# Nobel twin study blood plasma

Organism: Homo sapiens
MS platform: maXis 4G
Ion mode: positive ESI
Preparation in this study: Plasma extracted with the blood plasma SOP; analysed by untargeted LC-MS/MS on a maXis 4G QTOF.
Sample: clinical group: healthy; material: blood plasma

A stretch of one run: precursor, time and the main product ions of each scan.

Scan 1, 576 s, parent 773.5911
125.0000   58; 184.0732   1000; 185.0768   77; 769.5883   56;
770.6105   73; 773.5867   115

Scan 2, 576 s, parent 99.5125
78.9993   69; 83.9982   57; 85.0259   51; 87.0058   73;
88.0047   440; 88.9768   44; 89.0027   171; 97.0099   1000;
98.0068   362

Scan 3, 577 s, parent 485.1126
151.0350   104; 184.0709   96; 202.9964   104; 222.0918   122;
227.0482   104; 252.8702   114; 260.1535   99; 386.6777   96;
430.3015   112; 436.1924   104; 451.7888   130; 455.7878   99;
469.4814   101; 485.1125   1000

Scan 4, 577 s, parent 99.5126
78.9989   95; 87.0046   80; 88.0047   446; 89.0030   120;
96.0105   82; 97.0094   1000; 98.0060   297

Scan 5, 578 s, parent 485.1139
97.1019   111; 105.0665   114; 159.0875   154; 201.1643   154;
302.0581   228; 320.2326   121; 321.0749   164; 395.7676   117;
405.9332   114; 434.1753   131; 453.2198   144; 463.7237   131;
483.2092   141; 485.1081   1000

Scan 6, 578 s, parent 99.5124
78.9988   54; 79.0185   68; 83.9966   123; 87.0040   95;
88.0041   535; 89.0019   143; 96.0107   147; 97.0096   1000;
98.0064   254

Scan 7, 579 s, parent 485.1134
142.9767   95; 149.1370   121; 179.1422   107; 207.0665   102;
264.2690   92; 295.7493   100; 299.0848   102; 301.0640   111;
362.0744   92; 377.0039   104; 420.7896   104; 424.8271   100;
433.3280   102; 485.1125   1000

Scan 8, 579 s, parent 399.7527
178.9812   156; 182.9693   172; 184.0745   1000; 190.0383   204;
222.8801   192; 254.0543   304; 262.2642   160; 279.7798   196;
301.6752   232; 307.2792   176; 353.8600   248; 382.2797   188;
389.2415   220; 393.2529   164

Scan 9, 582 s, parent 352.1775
95.0888   207; 147.0116   236; 170.9941   232; 181.0520   264;
184.0753   582; 185.0117   421; 189.0072   303; 191.0044   200;
203.0227   375; 264.2707   1000; 311.1495   404; 313.2911   207;
329.1614   975; 331.1522   254

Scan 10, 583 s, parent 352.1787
172.9896   243; 174.9900   271; 184.0742   322; 185.0076   253;
189.0067   205; 191.0048   317; 203.0179   164; 213.0416   284;
311.1550   667; 312.1529   159; 313.1419   269; 327.1725   169;
329.1589   1000; 330.1742   169

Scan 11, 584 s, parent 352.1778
140.9848   220; 174.9886   282; 184.0714   1000; 185.0112   311;
185.0791   256; 189.0064   319; 195.0691   333; 203.0186   304;
264.2702   685; 309.1310   223; 311.1575   802; 329.1600   417;
331.1552   678; 331.3053   344

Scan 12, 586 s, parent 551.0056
115.9625   556; 125.0490   227; 229.9190   217; 319.1117   406;
376.1757   416; 432.2399   311; 454.4893   322; 480.9838   234;
488.3037   518; 509.2742   273; 528.0041   276; 536.9962   1000;
537.5231   280; 537.9955   420

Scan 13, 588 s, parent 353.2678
121.9686   75; 127.0920   67; 133.9534   71; 184.0713   304;
235.1760   91; 264.2680   258; 280.2282   75; 313.3060   75;
329.1603   97; 329.8268   67; 331.3052   312; 341.7242   75;
343.7979   101; 353.2676   1000

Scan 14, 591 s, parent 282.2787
83.0862   1000; 85.1020   583; 97.0632   594; 98.9606   406;
111.1164   740; 123.1174   740; 151.1457   636; 167.1836   406;
209.1345   406; 213.8918   636; 215.8905   406; 234.8911   636;
261.8989   792; 277.9094   552

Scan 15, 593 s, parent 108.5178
82.9957   60; 86.0077   190; 87.0052   770; 88.0037   365;
90.9439   215; 93.9587   120; 94.0123   210; 96.0084   1000;
97.0073   210; 98.0113   725; 106.0160   860

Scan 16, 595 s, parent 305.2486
93.0699   284; 99.0803   181; 121.1002   211; 128.9613   194;
133.9305   190; 177.1732   220; 189.0063   198; 193.1264   246;
208.1434   194; 213.2513   276; 247.0573   198; 259.2113   302;
287.2356   271; 305.2447   1000

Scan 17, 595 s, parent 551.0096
95.0131   329; 109.1038   199; 178.0430   187; 241.9283   203;
328.1350   195; 478.8871   228; 509.2722   224; 527.9967   764;
528.4966   301; 528.9971   244; 537.0013   1000; 537.9520   219;
537.9910   683; 543.5130   195

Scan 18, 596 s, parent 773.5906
125.0006   140; 184.0738   1000; 185.0760   108; 769.5969   59;
770.6026   73; 773.5863   70

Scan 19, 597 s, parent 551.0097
97.0647   226; 162.9108   222; 228.9078   260; 263.0459   230;
473.6880   222; 509.2818   243; 527.9987   1000; 528.4905   494;
528.9879   502; 529.9922   226; 536.9939   456; 537.4987   352;
537.9951   527; 538.9846   234

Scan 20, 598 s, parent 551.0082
118.8843   120; 167.0455   122; 229.9217   122; 458.7709   113;
473.3587   135; 527.9905   677; 528.4974   278; 529.0027   176;
536.9984   1000; 537.5056   354; 537.9964   465; 538.4962   111;
539.4948   183; 548.0704   113

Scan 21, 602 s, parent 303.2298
109.1058   66; 123.0404   66; 156.8087   73; 157.9928   66;
165.1652   71; 177.0906   69; 204.0209   62; 204.0573   116;
230.1451   75; 230.8867   64; 243.1364   107; 263.9076   79;
284.2609   73; 303.2316   1000

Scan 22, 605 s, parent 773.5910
86.0956   46; 125.0001   82; 184.0738   1000; 185.0775   121;
693.9875   57; 769.5945   57; 770.6143   41; 773.5828   42

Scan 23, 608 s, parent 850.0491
125.0008   150; 184.0713   479; 185.9760   97; 227.9292   317;
236.9564   145; 243.9505   97; 295.8827   117; 374.9903   122;
411.9507   112; 646.5601   100; 675.9746   252; 808.0025   1000;
808.9980   209; 850.0468   386

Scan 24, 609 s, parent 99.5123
78.9981   146; 79.9970   45; 87.0046   82; 88.0042   552;
89.0032   113; 97.0096   1000; 98.0064   288

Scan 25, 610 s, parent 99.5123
78.9983   117; 79.9958   53; 88.0039   420; 89.0031   78;
96.0094   48; 97.0097   1000; 98.0075   258

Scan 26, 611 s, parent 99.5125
78.9995   136; 88.0045   621; 89.0019   119; 96.0086   92;
97.0102   1000; 98.0076   252

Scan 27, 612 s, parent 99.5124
78.9993   94; 79.9970   50; 87.0033   56; 88.0043   569;
89.0019   207; 97.0104   1000; 98.0036   212

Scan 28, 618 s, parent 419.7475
86.0935   457; 95.0844   517; 125.0064   404; 163.0120   868;
174.9879   477; 184.0703   1000; 189.0004   689; 203.0249   563;
334.1711   424; 337.1685   483; 339.1643   364; 377.2254   589;
380.2835   417; 389.2603   503

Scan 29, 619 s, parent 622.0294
86.0932   47; 162.9653   44; 182.9704   47; 212.9115   57;
228.9089   42; 269.9362   40; 309.9524   40; 393.9804   58;
432.0091   40; 475.9905   51; 540.0068   91; 558.0145   53;
614.6666   42; 622.0280   1000

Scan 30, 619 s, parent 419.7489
125.0026   397; 139.0033   270; 140.9861   262; 152.9927   194;
156.9973   214; 165.0220   282; 184.0728   1000; 185.0110   345;
191.8455   194; 195.0512   182; 205.0151   214; 258.0043   218;
335.1670   270; 337.1772   214

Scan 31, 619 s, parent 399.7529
81.0306   199; 86.0976   181; 140.1114   213; 184.0722   1000;
217.0433   185; 262.8930   185; 271.1017   176; 324.1639   181;
352.8361   255; 355.8344   190; 375.8492   176; 379.2501   384;
387.7870   245; 389.2484   407

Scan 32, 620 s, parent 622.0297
110.1019   28; 184.0704   86; 245.9394   36; 247.9316   32;
248.9147   35; 291.9384   37; 331.9550   60; 351.9540   61;
393.9703   64; 413.9666   38; 475.9918   30; 477.9957   50;
540.0020   155; 622.0345   1000

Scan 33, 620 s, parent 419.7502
86.1001   182; 118.0006   182; 125.0051   186; 163.0146   466;
184.0748   1000; 185.0099   174; 189.0023   193; 239.0668   193;
284.1460   186; 335.1724   254; 337.1613   523; 338.1723   205;
391.2674   231; 417.1996   235

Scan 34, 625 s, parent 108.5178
75.9454   226; 87.0040   1000; 88.0041   571; 89.0016   617;
95.9508   256; 96.0150   338; 97.0111   338; 98.0150   556;
106.0175   631

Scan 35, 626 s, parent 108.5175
78.9992   190; 87.0067   190; 88.0054   571; 90.9496   152;
96.0091   543; 97.0087   380; 98.0122   1000; 106.0140   636;
107.0114   250

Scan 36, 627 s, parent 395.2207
116.9756   349; 158.9956   415; 173.0148   266; 176.9877   447;
184.0740   1000; 189.0091   290; 191.0175   280; 199.0247   263;
331.1833   694; 333.1719   290; 349.1909   671; 351.1837   319;
367.1991   990; 369.1953   385

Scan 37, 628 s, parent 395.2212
157.0145   187; 158.9958   304; 173.0110   228; 174.9907   416;
177.0071   238; 184.0728   175; 313.1657   290; 331.1801   505;
349.1917   564; 351.1897   280; 367.2000   1000; 368.2036   374;
369.1941   410; 372.2054   404

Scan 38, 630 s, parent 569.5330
77.0047   47; 117.0340   44; 135.0845   44; 203.0209   40;
283.1243   47; 313.2953   61; 331.3002   52; 349.1649   41;
457.5467   47; 479.5847   40; 537.9937   103; 566.3506   47;
567.2723   42; 569.5350   1000

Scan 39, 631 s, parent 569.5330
125.1007   104; 132.0988   156; 152.9999   99; 168.0419   115;
199.1321   104; 210.9320   121; 211.8726   118; 337.8733   123;
397.2405   110; 476.7580   101; 512.3860   101; 525.2012   123;
566.3434   112; 569.5394   1000

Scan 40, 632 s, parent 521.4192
83.0855   346; 101.0613   342; 129.0532   439; 159.1137   317;
184.0727   293; 193.0824   468; 307.1364   249; 321.2878   317;
369.2970   249; 379.2838   283; 501.3964   278; 503.4027   585;
519.2715   327; 521.4179   1000

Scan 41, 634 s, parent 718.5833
124.9989   103; 184.0735   1000; 718.5775   137

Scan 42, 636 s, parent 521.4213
111.1201   529; 125.1336   713; 154.9652   621; 184.0707   517;
213.0568   529; 299.0562   575; 345.3068   655; 379.2807   839;
391.3688   552; 392.3531   621; 406.3743   563; 467.3868   540;
505.4272   678; 521.4287   1000

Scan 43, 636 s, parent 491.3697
113.0966   128; 137.1283   136; 186.9352   174; 313.7815   132;
341.0875   143; 376.0110   162; 399.2102   132; 406.9815   132;
422.7294   208; 458.1581   158; 480.3315   147; 488.3477   155;
489.3661   215; 491.3688   1000

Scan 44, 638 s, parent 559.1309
133.0854   95; 138.1001   74; 211.8743   101; 241.0616   74;
250.9886   76; 301.0625   93; 371.0944   130; 406.2843   112;
420.2903   105; 436.0842   85; 447.1052   83; 479.2675   85;
513.7281   87; 559.1324   1000

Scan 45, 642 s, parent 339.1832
85.0282   267; 143.9722   195; 152.9966   208; 153.0204   186;
157.0188   331; 169.0028   259; 170.9937   546; 189.0058   1000;
203.0245   339; 241.0777   335; 255.0899   250; 304.3232   233;
337.1184   254; 337.1732   390

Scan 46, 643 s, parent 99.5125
79.0006   115; 79.9992   44; 83.9989   63; 88.0046   729;
89.0020   177; 97.0100   1000; 98.0051   95

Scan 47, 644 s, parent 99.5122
78.9982   140; 79.9973   53; 88.0048   658; 89.0027   85;
97.0092   1000; 98.0061   252

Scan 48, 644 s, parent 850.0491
98.9834   51; 184.0743   469; 228.9175   68; 245.9367   61;
319.9309   59; 411.9412   59; 502.3243   61; 675.9786   52;
711.3636   52; 807.9953   1000; 808.9950   135; 846.6221   66;
847.6787   49; 850.0432   191

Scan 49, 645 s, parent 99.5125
78.9986   61; 79.9965   43; 88.0038   538; 89.0020   87;
93.0014   58; 97.0103   1000; 98.0078   252

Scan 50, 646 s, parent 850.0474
86.0950   110; 109.0200   100; 184.0721   385; 227.9232   163;
244.9185   86; 246.9203   191; 247.9290   88; 248.9144   86;
273.1792   86; 359.9422   92; 522.2639   84; 808.0005   1000;
809.0057   259; 810.0215   96

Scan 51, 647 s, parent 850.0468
123.1163   44; 143.9839   43; 161.0343   43; 184.0729   322;
202.0116   45; 248.9187   72; 254.9605   45; 256.9660   62;
655.3458   61; 675.9891   123; 808.0016   1000; 809.0076   162;
817.5062   52; 850.0515   53

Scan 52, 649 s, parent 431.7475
86.0965   570; 154.9601   154; 163.0125   201; 167.0010   255;
169.0162   138; 184.0731   1000; 185.0086   181; 193.0023   164;
213.0172   168; 219.0048   188; 227.0477   148; 234.9022   141;
327.1582   211; 336.1571   154

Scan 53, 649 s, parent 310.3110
85.1027   89; 97.1027   83; 111.0792   176; 115.1127   93;
125.0981   148; 139.1131   117; 149.1300   192; 181.0812   121;
189.0261   103; 254.2446   123; 275.2767   146; 293.2198   91;
293.2867   123; 310.3135   1000

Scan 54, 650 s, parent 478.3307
133.1014   375; 137.9645   375; 215.0828   417; 277.1541   427;
288.9513   375; 307.1677   406; 336.1622   417; 336.9762   396;
371.7824   385; 394.8742   396; 426.2247   417; 430.2965   396;
456.3073   542; 478.3280   1000

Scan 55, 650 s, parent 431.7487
86.0950   469; 95.0876   156; 97.1025   120; 124.9968   184;
165.0659   118; 167.0375   163; 184.0743   1000; 189.0037   167;
191.0427   156; 192.0394   127; 197.0694   114; 225.0412   167;
343.1603   118; 429.2606   120

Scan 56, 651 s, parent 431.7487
86.0975   207; 124.9971   257; 140.9831   272; 163.0178   525;
166.0612   272; 184.0752   1000; 215.0229   207; 231.0670   326;
233.0399   217; 238.1019   210; 239.0367   214; 279.0575   254;
360.1817   225; 383.7699   323

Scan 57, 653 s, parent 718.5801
104.1059   42; 124.9991   64; 184.0738   1000; 718.5799   105

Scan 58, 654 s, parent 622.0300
212.9150   45; 245.9358   52; 265.9517   41; 267.9447   65;
289.9415   111; 290.0077   41; 291.9425   54; 292.9370   41;
331.9500   50; 415.9688   53; 475.9916   102; 477.9783   47;
540.0058   217; 622.0291   1000

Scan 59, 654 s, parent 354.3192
111.0625   249; 113.0769   239; 127.1480   181; 135.0845   185;
184.0738   868; 215.0487   181; 230.1473   273; 264.2716   234;
276.8917   200; 313.2939   229; 331.2469   185; 331.3058   1000;
332.3142   342; 333.8189   181

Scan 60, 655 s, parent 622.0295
204.9780   42; 228.8991   54; 241.9466   62; 245.9371   34;
304.9533   35; 309.9467   46; 329.9592   38; 353.9484   36;
371.9776   42; 415.9816   40; 455.9834   36; 475.9973   100;
540.0011   128; 622.0298   1000
